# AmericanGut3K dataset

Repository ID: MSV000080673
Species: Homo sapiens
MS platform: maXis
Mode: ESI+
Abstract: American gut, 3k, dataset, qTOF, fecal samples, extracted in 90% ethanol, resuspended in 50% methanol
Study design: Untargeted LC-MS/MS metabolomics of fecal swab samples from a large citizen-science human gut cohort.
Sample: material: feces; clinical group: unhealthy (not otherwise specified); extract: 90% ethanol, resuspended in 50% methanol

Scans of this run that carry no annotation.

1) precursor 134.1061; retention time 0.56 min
Peak m/z & RelativeIntensity \\
86.096 & 35 \\
87.099 & 100 \\
88.102 & 3 \\
106.083 & 5 \\
116.929 & 8 \\
134.104 & 4 \\

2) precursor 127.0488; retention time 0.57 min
Peak m/z & RelativeIntensity \\
80.993 & 6 \\
82.072 & 5 \\
84.958 & 65 \\
99.002 & 13 \\
102.968 & 7 \\
125.041 & 8 \\
127.051 & 100 \\

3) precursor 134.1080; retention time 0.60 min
Peak m/z & RelativeIntensity \\
86.095 & 42 \\
87.099 & 100 \\
88.107 & 3 \\
134.106 & 5 \\

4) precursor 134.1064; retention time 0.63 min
Peak m/z & RelativeIntensity \\
86.096 & 73 \\
87.097 & 100 \\
88.102 & 4 \\
132.100 & 4 \\
134.107 & 5 \\

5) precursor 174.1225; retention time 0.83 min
Peak m/z & RelativeIntensity \\
85.964 & 42 \\
112.966 & 19 \\
131.930 & 21 \\
134.941 & 19 \\
146.019 & 19 \\
147.032 & 16 \\
152.955 & 17 \\
157.046 & 16 \\
172.029 & 21 \\
174.123 & 100 \\

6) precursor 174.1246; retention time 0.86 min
Peak m/z & RelativeIntensity \\
87.045 & 11 \\
93.067 & 13 \\
128.067 & 10 \\
131.926 & 10 \\
131.951 & 10 \\
137.009 & 13 \\
139.076 & 12 \\
146.027 & 10 \\
156.967 & 8 \\
157.034 & 10 \\
157.106 & 14 \\
165.974 & 8 \\
174.122 & 100 \\

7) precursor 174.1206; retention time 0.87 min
Peak m/z & RelativeIntensity \\
113.017 & 42 \\
116.984 & 100 \\
133.078 & 47 \\
156.973 & 58 \\
167.971 & 56 \\
171.946 & 53 \\
172.054 & 42 \\

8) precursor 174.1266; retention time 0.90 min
Peak m/z & RelativeIntensity \\
97.065 & 14 \\
113.009 & 12 \\
121.105 & 13 \\
143.081 & 11 \\
150.014 & 18 \\
156.039 & 16 \\
174.123 & 100 \\

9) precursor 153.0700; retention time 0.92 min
Peak m/z & RelativeIntensity \\
89.056 & 38 \\
108.040 & 20 \\
116.975 & 43 \\
122.018 & 25 \\
126.055 & 21 \\
133.928 & 30 \\
134.940 & 100 \\
135.055 & 62 \\
136.038 & 21 \\
138.010 & 44 \\
142.012 & 21 \\
151.071 & 32 \\

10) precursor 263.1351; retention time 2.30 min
Peak m/z & RelativeIntensity \\
200.070 & 3 \\
241.154 & 4 \\
246.131 & 3 \\
261.130 & 100 \\
263.135 & 42 \\

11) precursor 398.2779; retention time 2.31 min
Peak m/z & RelativeIntensity \\
124.110 & 8 \\
142.116 & 8 \\
160.106 & 7 \\
160.132 & 100 \\
161.138 & 11 \\
170.031 & 7 \\
173.013 & 6 \\
239.146 & 10 \\
250.918 & 6 \\
263.728 & 12 \\
270.095 & 7 \\
291.071 & 8 \\
322.884 & 7 \\
335.172 & 8 \\
368.662 & 6 \\
376.954 & 7 \\
377.001 & 9 \\
396.226 & 8 \\

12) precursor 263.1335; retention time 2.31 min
Peak m/z & RelativeIntensity \\
82.937 & 6 \\
87.096 & 5 \\
99.076 & 10 \\
114.057 & 4 \\
166.908 & 5 \\
194.944 & 4 \\
202.088 & 6 \\
204.058 & 7 \\
205.081 & 6 \\
211.023 & 5 \\
223.159 & 6 \\
261.128 & 100 \\
263.135 & 39 \\

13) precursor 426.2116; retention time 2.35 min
Peak m/z & RelativeIntensity \\
117.095 & 5 \\
127.085 & 6 \\
130.051 & 6 \\
190.048 & 4 \\
204.924 & 6 \\
247.077 & 6 \\
249.118 & 7 \\
250.183 & 25 \\
321.214 & 5 \\
345.065 & 6 \\
349.011 & 5 \\
364.324 & 5 \\
366.149 & 6 \\
370.127 & 6 \\
374.905 & 5 \\
382.359 & 6 \\
423.981 & 6 \\
426.211 & 100 \\

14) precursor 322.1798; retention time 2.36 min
Peak m/z & RelativeIntensity \\
124.075 & 16 \\
132.084 & 3 \\
136.076 & 17 \\
145.009 & 3 \\
164.071 & 100 \\
165.073 & 10 \\
173.834 & 4 \\
181.096 & 4 \\
182.081 & 89 \\
183.084 & 6 \\
207.046 & 3 \\
303.146 & 5 \\
304.174 & 8 \\

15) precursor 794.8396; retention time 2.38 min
Peak m/z & RelativeIntensity \\
166.869 & 8 \\
171.065 & 12 \\
269.953 & 8 \\
333.943 & 8 \\
350.910 & 10 \\
367.948 & 8 \\
415.417 & 12 \\
512.546 & 9 \\
528.882 & 9 \\
615.941 & 10 \\
652.794 & 18 \\
730.878 & 9 \\
731.384 & 31 \\
731.881 & 12 \\
732.950 & 9 \\
786.859 & 10 \\
791.882 & 10 \\
794.843 & 100 \\

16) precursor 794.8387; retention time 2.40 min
Peak m/z & RelativeIntensity \\
166.868 & 11 \\
253.945 & 10 \\
333.920 & 9 \\
374.977 & 10 \\
384.962 & 9 \\
474.938 & 10 \\
477.965 & 8 \\
504.814 & 8 \\
546.816 & 9 \\
584.834 & 9 \\
627.824 & 8 \\
634.782 & 17 \\
652.789 & 20 \\
729.880 & 11 \\
730.871 & 23 \\
747.930 & 10 \\
791.423 & 10 \\
794.841 & 100 \\

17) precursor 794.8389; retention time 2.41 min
Peak m/z & RelativeIntensity \\
185.087 & 12 \\
301.926 & 18 \\
347.922 & 12 \\
375.923 & 13 \\
411.828 & 13 \\
452.795 & 14 \\
468.868 & 11 \\
501.885 & 13 \\
511.822 & 18 \\
528.878 & 11 \\
555.368 & 12 \\
597.894 & 12 \\
626.769 & 14 \\
652.783 & 26 \\
730.897 & 20 \\
731.391 & 17 \\
731.865 & 12 \\
794.835 & 100 \\

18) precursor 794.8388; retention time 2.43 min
Peak m/z & RelativeIntensity \\
142.984 & 9 \\
233.034 & 12 \\
310.903 & 7 \\
374.980 & 8 \\
410.954 & 8 \\
524.865 & 8 \\
528.867 & 8 \\
591.812 & 8 \\
619.305 & 8 \\
644.006 & 11 \\
652.805 & 15 \\
661.550 & 10 \\
678.860 & 7 \\
701.879 & 7 \\
730.884 & 17 \\
731.384 & 10 \\
786.448 & 8 \\
794.837 & 100 \\

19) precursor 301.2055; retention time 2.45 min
Peak m/z & RelativeIntensity \\
89.059 & 32 \\
133.085 & 24 \\
177.113 & 10 \\
195.124 & 5 \\
283.175 & 100 \\
284.179 & 18 \\
285.179 & 6 \\

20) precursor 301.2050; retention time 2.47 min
Peak m/z & RelativeIntensity \\
89.059 & 33 \\
133.086 & 27 \\
177.110 & 9 \\
195.120 & 3 \\
239.148 & 4 \\
283.175 & 100 \\
284.183 & 11 \\

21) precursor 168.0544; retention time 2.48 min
Peak m/z & RelativeIntensity \\
84.939 & 6 \\
84.959 & 12 \\
102.973 & 6 \\
119.022 & 8 \\
126.047 & 9 \\
126.968 & 5 \\
135.049 & 10 \\
139.053 & 27 \\
143.990 & 5 \\
144.958 & 8 \\
146.038 & 6 \\
147.036 & 15 \\
148.056 & 13 \\
150.072 & 7 \\
166.118 & 4 \\
168.054 & 100 \\

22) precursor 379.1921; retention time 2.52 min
Peak m/z & RelativeIntensity \\
140.071 & 11 \\
142.102 & 9 \\
161.134 & 8 \\
180.920 & 11 \\
181.011 & 8 \\
235.029 & 11 \\
242.091 & 7 \\
243.000 & 8 \\
249.096 & 7 \\
256.064 & 8 \\
292.909 & 8 \\
315.090 & 11 \\
338.910 & 9 \\
344.994 & 10 \\
359.058 & 9 \\
361.145 & 9 \\
377.211 & 8 \\
379.190 & 100 \\

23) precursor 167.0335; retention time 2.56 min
Peak m/z & RelativeIntensity \\
79.050 & 10 \\
80.058 & 6 \\
84.959 & 14 \\
102.970 & 7 \\
105.030 & 6 \\
120.081 & 8 \\
121.043 & 6 \\
123.042 & 22 \\
124.080 & 7 \\
125.061 & 7 \\
125.986 & 20 \\
139.019 & 6 \\
145.070 & 6 \\
149.019 & 12 \\
150.066 & 6 \\
151.015 & 6 \\
156.073 & 8 \\
167.035 & 100 \\

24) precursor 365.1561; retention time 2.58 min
Peak m/z & RelativeIntensity \\
145.079 & 4 \\
172.038 & 4 \\
173.074 & 5 \\
211.941 & 4 \\
241.008 & 3 \\
251.144 & 3 \\
259.012 & 3 \\
267.132 & 5 \\
275.160 & 3 \\
292.038 & 3 \\
296.003 & 3 \\
305.029 & 3 \\
305.152 & 5 \\
306.158 & 4 \\
336.133 & 4 \\
356.971 & 6 \\
363.165 & 37 \\
365.158 & 100 \\

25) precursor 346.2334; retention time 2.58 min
Peak m/z & RelativeIntensity \\
89.059 & 45 \\
90.062 & 3 \\
133.085 & 49 \\
177.112 & 18 \\
239.148 & 4 \\
283.177 & 4 \\
327.202 & 100 \\
328.205 & 38 \\
329.203 & 4 \\
344.226 & 7 \\

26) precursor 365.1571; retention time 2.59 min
Peak m/z & RelativeIntensity \\
305.155 & 9 \\
363.162 & 100 \\
365.156 & 22 \\

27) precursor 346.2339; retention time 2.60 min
Peak m/z & RelativeIntensity \\
89.059 & 48 \\
133.085 & 47 \\
134.090 & 5 \\
177.111 & 24 \\
221.137 & 4 \\
239.145 & 3 \\
327.201 & 100 \\
328.203 & 31 \\
329.207 & 5 \\
344.227 & 6 \\

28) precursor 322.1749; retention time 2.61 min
Peak m/z & RelativeIntensity \\
80.048 & 5 \\
121.074 & 7 \\
134.088 & 6 \\
138.092 & 59 \\
163.084 & 15 \\
168.029 & 6 \\
168.067 & 36 \\
171.097 & 8 \\
180.087 & 13 \\
181.097 & 100 \\
185.063 & 6 \\
185.090 & 44 \\
187.104 & 6 \\
237.094 & 6 \\
244.900 & 8 \\
247.046 & 6 \\
302.096 & 6 \\
322.175 & 23 \\

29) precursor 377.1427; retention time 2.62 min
Peak m/z & RelativeIntensity \\
158.059 & 2 \\
172.953 & 2 \\
188.920 & 2 \\
193.024 & 2 \\
233.005 & 2 \\
252.023 & 2 \\
261.132 & 2 \\
288.220 & 2 \\
306.009 & 2 \\
319.134 & 8 \\
323.025 & 2 \\
329.190 & 2 \\
335.990 & 2 \\
346.094 & 2 \\
362.120 & 2 \\
362.789 & 3 \\
375.186 & 2 \\
377.141 & 100 \\

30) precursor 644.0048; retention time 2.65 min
Peak m/z & RelativeIntensity \\
191.958 & 41 \\
208.069 & 35 \\
227.102 & 44 \\
296.014 & 41 \\
322.954 & 41 \\
429.032 & 38 \\
444.916 & 33 \\
483.174 & 44 \\
490.577 & 48 \\
512.144 & 41 \\
592.035 & 39 \\
598.576 & 38 \\
602.037 & 47 \\
607.943 & 35 \\
622.471 & 42 \\
637.919 & 39 \\
641.526 & 100 \\
641.600 & 33 \\

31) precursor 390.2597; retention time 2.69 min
Peak m/z & RelativeIntensity \\
89.059 & 47 \\
133.085 & 43 \\
177.110 & 15 \\
221.139 & 3 \\
327.201 & 3 \\
371.228 & 100 \\
372.231 & 25 \\
373.233 & 5 \\
388.255 & 13 \\

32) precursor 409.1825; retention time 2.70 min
Peak m/z & RelativeIntensity \\
349.181 & 10 \\
407.189 & 100 \\
409.184 & 68 \\

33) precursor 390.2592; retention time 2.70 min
Peak m/z & RelativeIntensity \\
89.059 & 31 \\
133.085 & 38 \\
177.112 & 20 \\
221.138 & 7 \\
371.228 & 100 \\
372.232 & 22 \\
373.233 & 5 \\
388.253 & 15 \\

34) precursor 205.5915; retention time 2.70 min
Peak m/z & RelativeIntensity \\
87.026 & 13 \\
100.990 & 15 \\
139.050 & 30 \\
145.015 & 46 \\
148.999 & 10 \\
159.034 & 14 \\
159.050 & 19 \\
161.062 & 79 \\
163.030 & 20 \\
181.037 & 25 \\
183.077 & 100 \\
183.959 & 10 \\
184.083 & 18 \\
189.040 & 21 \\

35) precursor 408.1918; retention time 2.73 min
Peak m/z & RelativeIntensity \\
159.081 & 3 \\
207.115 & 3 \\
256.035 & 3 \\
271.266 & 4 \\
349.184 & 57 \\
350.192 & 8 \\
408.193 & 100 \\

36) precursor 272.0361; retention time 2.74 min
Peak m/z & RelativeIntensity \\
92.048 & 17 \\
108.044 & 25 \\
109.040 & 3 \\
116.027 & 7 \\
156.011 & 100 \\
157.014 & 9 \\
158.005 & 4 \\
272.032 & 11 \\

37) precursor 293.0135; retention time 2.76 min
Peak m/z & RelativeIntensity \\
109.964 & 9 \\
133.090 & 7 \\
140.013 & 7 \\
145.993 & 6 \\
156.011 & 15 \\
176.079 & 6 \\
193.137 & 6 \\
198.080 & 7 \\
202.108 & 6 \\
203.870 & 6 \\
220.049 & 9 \\
253.032 & 9 \\
260.039 & 9 \\
271.044 & 7 \\
271.103 & 10 \\
275.097 & 8 \\
276.952 & 7 \\
293.014 & 100 \\

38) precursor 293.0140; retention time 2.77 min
Peak m/z & RelativeIntensity \\
83.048 & 4 \\
95.048 & 4 \\
102.095 & 4 \\
162.022 & 3 \\
169.975 & 3 \\
179.061 & 4 \\
180.035 & 3 \\
183.086 & 3 \\
193.152 & 7 \\
194.017 & 3 \\
194.054 & 5 \\
200.025 & 4 \\
247.169 & 3 \\
250.121 & 7 \\
252.846 & 4 \\
257.170 & 3 \\
271.033 & 4 \\
293.014 & 100 \\

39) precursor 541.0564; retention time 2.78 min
Peak m/z & RelativeIntensity \\
156.011 & 41 \\
157.014 & 5 \\
271.032 & 100 \\
272.034 & 14 \\
273.027 & 7 \\

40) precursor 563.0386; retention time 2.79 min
Peak m/z & RelativeIntensity \\
138.028 & 3 \\
200.954 & 3 \\
204.006 & 3 \\
211.100 & 3 \\
271.038 & 17 \\
293.012 & 100 \\
293.215 & 3 \\
294.022 & 14 \\
295.009 & 15 \\
311.025 & 3 \\
312.017 & 3 \\
325.952 & 4 \\
426.048 & 4 \\
466.299 & 3 \\
489.037 & 3 \\
543.281 & 3 \\
561.221 & 4 \\

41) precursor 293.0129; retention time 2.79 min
Peak m/z & RelativeIntensity \\
81.034 & 6 \\
89.060 & 9 \\
123.114 & 6 \\
184.039 & 9 \\
199.950 & 6 \\
202.105 & 7 \\
219.120 & 4 \\
224.013 & 10 \\
227.026 & 7 \\
250.988 & 6 \\
252.010 & 5 \\
252.982 & 6 \\
256.160 & 6 \\
273.024 & 6 \\
286.949 & 6 \\
293.013 & 100 \\

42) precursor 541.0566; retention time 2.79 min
Peak m/z & RelativeIntensity \\
116.027 & 6 \\
129.930 & 4 \\
156.010 & 51 \\
161.060 & 3 \\
183.081 & 4 \\
216.954 & 4 \\
227.108 & 6 \\
228.109 & 3 \\
271.032 & 100 \\
272.033 & 14 \\
273.029 & 12 \\
295.108 & 4 \\
306.016 & 3 \\
329.012 & 4 \\
345.005 & 4 \\

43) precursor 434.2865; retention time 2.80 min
Peak m/z & RelativeIntensity \\
89.059 & 32 \\
133.085 & 33 \\
134.090 & 3 \\
177.112 & 20 \\
221.138 & 6 \\
327.200 & 4 \\
371.226 & 3 \\
415.254 & 100 \\
416.256 & 20 \\
417.258 & 4 \\
432.281 & 28 \\

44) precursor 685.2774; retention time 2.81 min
Peak m/z & RelativeIntensity \\
133.086 & 11 \\
239.147 & 6 \\
271.033 & 9 \\
292.937 & 6 \\
309.198 & 5 \\
323.034 & 5 \\
330.937 & 5 \\
349.085 & 5 \\
356.985 & 5 \\
415.253 & 100 \\
416.256 & 21 \\
417.261 & 5 \\
422.018 & 6 \\
487.063 & 5 \\
511.056 & 6 \\
592.753 & 5 \\
620.373 & 6 \\
638.567 & 6 \\

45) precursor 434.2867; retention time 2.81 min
Peak m/z & RelativeIntensity \\
89.059 & 27 \\
133.085 & 36 \\
134.088 & 4 \\
177.112 & 20 \\
221.138 & 6 \\
327.202 & 3 \\
371.228 & 4 \\
415.253 & 100 \\
416.256 & 26 \\
417.258 & 5 \\
432.281 & 34 \\

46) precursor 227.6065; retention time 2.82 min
Peak m/z & RelativeIntensity \\
80.987 & 24 \\
89.063 & 21 \\
126.045 & 55 \\
161.064 & 84 \\
163.024 & 60 \\
166.055 & 29 \\
166.989 & 22 \\
181.955 & 30 \\
183.076 & 95 \\
186.954 & 26 \\
189.044 & 99 \\
193.065 & 24 \\
202.932 & 29 \\
204.963 & 24 \\
205.014 & 39 \\
205.090 & 100 \\
207.054 & 29 \\
212.131 & 23 \\

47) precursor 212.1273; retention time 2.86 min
Peak m/z & RelativeIntensity \\
79.053 & 9 \\
99.992 & 5 \\
120.058 & 7 \\
121.099 & 10 \\
124.073 & 73 \\
127.095 & 5 \\
138.090 & 13 \\
143.994 & 5 \\
149.023 & 100 \\
149.939 & 8 \\
150.027 & 36 \\
155.970 & 7 \\
169.932 & 6 \\
176.111 & 7 \\
184.003 & 8 \\
194.104 & 8 \\
195.125 & 11 \\
212.126 & 77 \\

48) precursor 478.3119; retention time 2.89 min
Peak m/z & RelativeIntensity \\
89.059 & 38 \\
133.085 & 44 \\
134.089 & 4 \\
177.112 & 21 \\
221.137 & 5 \\
265.165 & 3 \\
371.228 & 4 \\
415.252 & 3 \\
459.279 & 100 \\
460.285 & 22 \\
461.285 & 6 \\
476.307 & 50 \\

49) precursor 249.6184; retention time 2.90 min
Peak m/z & RelativeIntensity \\
139.048 & 33 \\
145.016 & 15 \\
152.058 & 11 \\
161.064 & 58 \\
163.025 & 23 \\
183.074 & 21 \\
184.885 & 11 \\
185.989 & 12 \\
189.043 & 32 \\
196.085 & 21 \\
202.050 & 12 \\
205.089 & 96 \\
207.010 & 11 \\
207.055 & 86 \\
218.924 & 13 \\
227.103 & 100 \\
233.070 & 75 \\
239.054 & 11 \\

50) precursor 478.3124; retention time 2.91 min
Peak m/z & RelativeIntensity \\
89.059 & 42 \\
133.085 & 46 \\
177.112 & 23 \\
221.137 & 5 \\
265.164 & 4 \\
415.254 & 4 \\
459.281 & 100 \\
460.284 & 22 \\
461.286 & 5 \\
476.307 & 53 \\
478.313 & 3 \\

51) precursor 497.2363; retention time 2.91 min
Peak m/z & RelativeIntensity \\
202.126 & 2 \\
242.843 & 2 \\
245.907 & 3 \\
253.795 & 2 \\
272.711 & 2 \\
282.040 & 2 \\
295.148 & 2 \\
305.011 & 2 \\
347.110 & 2 \\
359.240 & 2 \\
405.053 & 2 \\
424.985 & 2 \\
436.115 & 3 \\
437.241 & 5 \\
453.178 & 2 \\
466.720 & 2 \\
495.243 & 27 \\
497.239 & 100 \\

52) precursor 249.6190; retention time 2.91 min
Peak m/z & RelativeIntensity \\
141.069 & 8 \\
145.017 & 11 \\
146.019 & 8 \\
159.034 & 8 \\
161.062 & 20 \\
163.024 & 19 \\
167.021 & 8 \\
174.073 & 14 \\
183.075 & 14 \\
189.045 & 28 \\
198.088 & 8 \\
205.091 & 35 \\
207.053 & 18 \\
215.057 & 9 \\
218.099 & 10 \\
227.102 & 100 \\
228.101 & 8 \\
233.070 & 61 \\

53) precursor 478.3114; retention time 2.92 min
Peak m/z & RelativeIntensity \\
89.059 & 33 \\
133.085 & 34 \\
177.111 & 20 \\
221.138 & 9 \\
265.163 & 5 \\
415.254 & 3 \\
459.280 & 100 \\
460.285 & 25 \\
461.286 & 5 \\
476.306 & 63 \\

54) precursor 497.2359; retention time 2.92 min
Peak m/z & RelativeIntensity \\
437.235 & 13 \\
495.242 & 100 \\
497.239 & 25 \\

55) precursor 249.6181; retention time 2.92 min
Peak m/z & RelativeIntensity \\
127.053 & 22 \\
142.129 & 22 \\
145.017 & 40 \\
151.974 & 18 \\
152.057 & 20 \\
161.062 & 50 \\
163.026 & 31 \\
167.037 & 20 \\
174.075 & 19 \\
181.013 & 20 \\
181.034 & 19 \\
183.075 & 19 \\
189.042 & 38 \\
189.910 & 18 \\
207.059 & 40 \\
227.103 & 100 \\
233.072 & 67 \\
247.878 & 24 \\

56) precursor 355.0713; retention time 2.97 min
Peak m/z & RelativeIntensity \\
88.076 & 9 \\
144.073 & 8 \\
161.105 & 7 \\
194.081 & 9 \\
211.079 & 7 \\
214.046 & 9 \\
214.822 & 6 \\
215.025 & 7 \\
223.022 & 8 \\
248.140 & 7 \\
251.924 & 9 \\
273.916 & 7 \\
274.996 & 8 \\
315.164 & 9 \\
319.205 & 7 \\
331.068 & 8 \\
344.073 & 8 \\
355.073 & 100 \\

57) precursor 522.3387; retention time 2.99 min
Peak m/z & RelativeIntensity \\
89.059 & 33 \\
133.085 & 35 \\
177.111 & 18 \\
221.138 & 6 \\
265.165 & 3 \\
309.189 & 3 \\
503.306 & 100 \\
504.310 & 24 \\
505.311 & 5 \\
520.332 & 92 \\
522.339 & 5 \\

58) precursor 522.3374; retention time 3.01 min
Peak m/z & RelativeIntensity \\
89.059 & 29 \\
133.085 & 33 \\
177.111 & 16 \\
221.137 & 7 \\
265.165 & 4 \\
309.188 & 3 \\
459.282 & 3 \\
503.306 & 100 \\
504.310 & 25 \\
505.313 & 5 \\
520.332 & 94 \\
522.336 & 4 \\

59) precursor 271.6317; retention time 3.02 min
Peak m/z & RelativeIntensity \\
111.080 & 18 \\
139.054 & 31 \\
145.017 & 55 \\
161.072 & 16 \\
177.048 & 28 \\
189.046 & 30 \\
196.086 & 35 \\
205.034 & 18 \\
205.098 & 18 \\
207.056 & 41 \\
218.102 & 20 \\
227.099 & 26 \\
231.142 & 17 \\
233.065 & 100 \\
249.117 & 91 \\
252.080 & 25 \\
259.086 & 20 \\
263.107 & 19 \\

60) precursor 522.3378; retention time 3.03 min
Peak m/z & RelativeIntensity \\
89.059 & 32 \\
133.085 & 38 \\
134.092 & 3 \\
177.110 & 19 \\
221.137 & 8 \\
265.165 & 4 \\
459.279 & 4 \\
503.306 & 100 \\
504.308 & 19 \\
505.313 & 5 \\
520.333 & 89 \\
522.340 & 7 \\

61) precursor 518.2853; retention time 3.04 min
Peak m/z & RelativeIntensity \\
87.044 & 10 \\
89.058 & 54 \\
103.040 & 9 \\
131.073 & 5 \\
133.084 & 46 \\
163.096 & 3 \\
175.088 & 3 \\
177.112 & 12 \\
221.135 & 5 \\
235.118 & 5 \\
251.146 & 4 \\
265.160 & 5 \\
287.016 & 4 \\
351.126 & 3 \\
501.491 & 3 \\
503.306 & 100 \\
504.308 & 8 \\

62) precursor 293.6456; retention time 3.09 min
Peak m/z & RelativeIntensity \\
139.051 & 21 \\
144.077 & 14 \\
145.020 & 24 \\
152.056 & 17 \\
153.062 & 14 \\
156.975 & 17 \\
161.049 & 19 \\
163.029 & 41 \\
174.072 & 25 \\
183.074 & 23 \\
196.082 & 28 \\
207.052 & 66 \\
218.098 & 44 \\
221.000 & 21 \\
233.073 & 52 \\
249.119 & 43 \\
271.131 & 76 \\
277.094 & 100 \\

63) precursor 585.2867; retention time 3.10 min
Peak m/z & RelativeIntensity \\
525.285 & 6 \\
583.204 & 3 \\
583.293 & 100 \\
585.291 & 32 \\

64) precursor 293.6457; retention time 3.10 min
Peak m/z & RelativeIntensity \\
145.017 & 31 \\
152.060 & 17 \\
183.076 & 16 \\
189.122 & 23 \\
194.138 & 35 \\
196.085 & 20 \\
201.082 & 16 \\
205.088 & 20 \\
206.092 & 19 \\
207.053 & 64 \\
218.102 & 16 \\
225.064 & 28 \\
240.109 & 23 \\
249.115 & 17 \\
251.080 & 27 \\
271.130 & 100 \\
277.091 & 27 \\
283.989 & 16 \\

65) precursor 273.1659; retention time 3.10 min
Peak m/z & RelativeIntensity \\
89.057 & 10 \\
112.006 & 3 \\
124.076 & 4 \\
133.082 & 11 \\
139.983 & 5 \\
148.934 & 2 \\
149.026 & 3 \\
177.117 & 5 \\
193.053 & 2 \\
199.028 & 4 \\
201.121 & 4 \\
212.208 & 3 \\
221.137 & 2 \\
237.098 & 3 \\
239.054 & 5 \\
254.973 & 5 \\
271.078 & 3 \\
273.166 & 100 \\

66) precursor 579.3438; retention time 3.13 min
Peak m/z & RelativeIntensity \\
87.042 & 24 \\
89.057 & 29 \\
103.038 & 49 \\
133.087 & 36 \\
175.099 & 20 \\
177.105 & 17 \\
178.086 & 11 \\
219.125 & 14 \\
221.216 & 11 \\
242.102 & 11 \\
349.170 & 11 \\
358.998 & 11 \\
416.720 & 12 \\
422.060 & 11 \\
525.286 & 100 \\
561.310 & 77 \\
573.030 & 12 \\
577.248 & 12 \\

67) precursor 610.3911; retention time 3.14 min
Peak m/z & RelativeIntensity \\
87.043 & 4 \\
89.059 & 23 \\
133.085 & 26 \\
177.111 & 11 \\
221.138 & 4 \\
591.359 & 41 \\
592.362 & 14 \\
608.384 & 100 \\
610.392 & 5 \\

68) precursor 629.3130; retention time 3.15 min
Peak m/z & RelativeIntensity \\
216.009 & 4 \\
220.998 & 3 \\
266.816 & 5 \\
268.898 & 6 \\
270.978 & 3 \\
307.146 & 4 \\
315.159 & 7 \\
407.228 & 4 \\
434.002 & 5 \\
451.390 & 4 \\
457.036 & 3 \\
486.996 & 3 \\
537.791 & 3 \\
538.994 & 4 \\
575.278 & 3 \\
601.091 & 4 \\
627.328 & 3 \\
629.313 & 100 \\

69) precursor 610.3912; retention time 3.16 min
Peak m/z & RelativeIntensity \\
89.059 & 18 \\
133.085 & 23 \\
177.112 & 9 \\
221.137 & 3 \\
591.359 & 48 \\
592.364 & 12 \\
608.385 & 100 \\
610.394 & 6 \\

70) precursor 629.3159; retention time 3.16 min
Peak m/z & RelativeIntensity \\
111.043 & 2 \\
190.044 & 2 \\
243.129 & 3 \\
293.132 & 2 \\
311.062 & 3 \\
363.059 & 2 \\
432.878 & 2 \\
443.086 & 2 \\
448.177 & 2 \\
455.025 & 3 \\
481.158 & 2 \\
533.376 & 2 \\
539.198 & 2 \\
540.327 & 2 \\
569.318 & 4 \\
626.330 & 3 \\
627.321 & 18 \\
629.316 & 100 \\

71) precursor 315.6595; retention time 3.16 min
Peak m/z & RelativeIntensity \\
89.058 & 18 \\
144.076 & 13 \\
161.067 & 15 \\
163.027 & 11 \\
166.086 & 18 \\
183.078 & 9 \\
189.042 & 18 \\
207.053 & 16 \\
210.112 & 11 \\
218.101 & 13 \\
233.065 & 14 \\
240.115 & 17 \\
249.117 & 18 \\
277.095 & 19 \\
293.144 & 26 \\
294.028 & 8 \\
307.172 & 10 \\
315.657 & 100 \\

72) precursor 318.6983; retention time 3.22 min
Peak m/z & RelativeIntensity \\
80.054 & 24 \\
89.059 & 83 \\
102.068 & 23 \\
124.080 & 25 \\
131.067 & 7 \\
133.086 & 100 \\
134.088 & 6 \\
146.094 & 15 \\
155.099 & 30 \\
168.104 & 5 \\
177.110 & 37 \\
196.097 & 5 \\
221.140 & 16 \\
281.180 & 3 \\
283.110 & 4 \\
317.156 & 3 \\

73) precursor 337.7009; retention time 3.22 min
Peak m/z & RelativeIntensity \\
89.060 & 100 \\
90.062 & 19 \\
133.090 & 26 \\
144.077 & 27 \\
145.019 & 13 \\
166.090 & 77 \\
177.114 & 18 \\
188.104 & 23 \\
207.053 & 15 \\
210.116 & 16 \\
218.098 & 11 \\
232.129 & 25 \\
233.066 & 23 \\
240.108 & 12 \\
251.082 & 24 \\
277.094 & 15 \\
315.160 & 35 \\
315.663 & 18 \\

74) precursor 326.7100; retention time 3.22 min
Peak m/z & RelativeIntensity \\
87.045 & 10 \\
89.059 & 66 \\
90.066 & 13 \\
102.069 & 10 \\
126.091 & 11 \\
133.085 & 100 \\
136.075 & 14 \\
144.077 & 38 \\
151.100 & 10 \\
155.100 & 27 \\
164.070 & 90 \\
166.086 & 13 \\
177.111 & 18 \\
182.079 & 85 \\
184.090 & 11 \\
199.128 & 13 \\
202.097 & 10 \\
221.137 & 19 \\
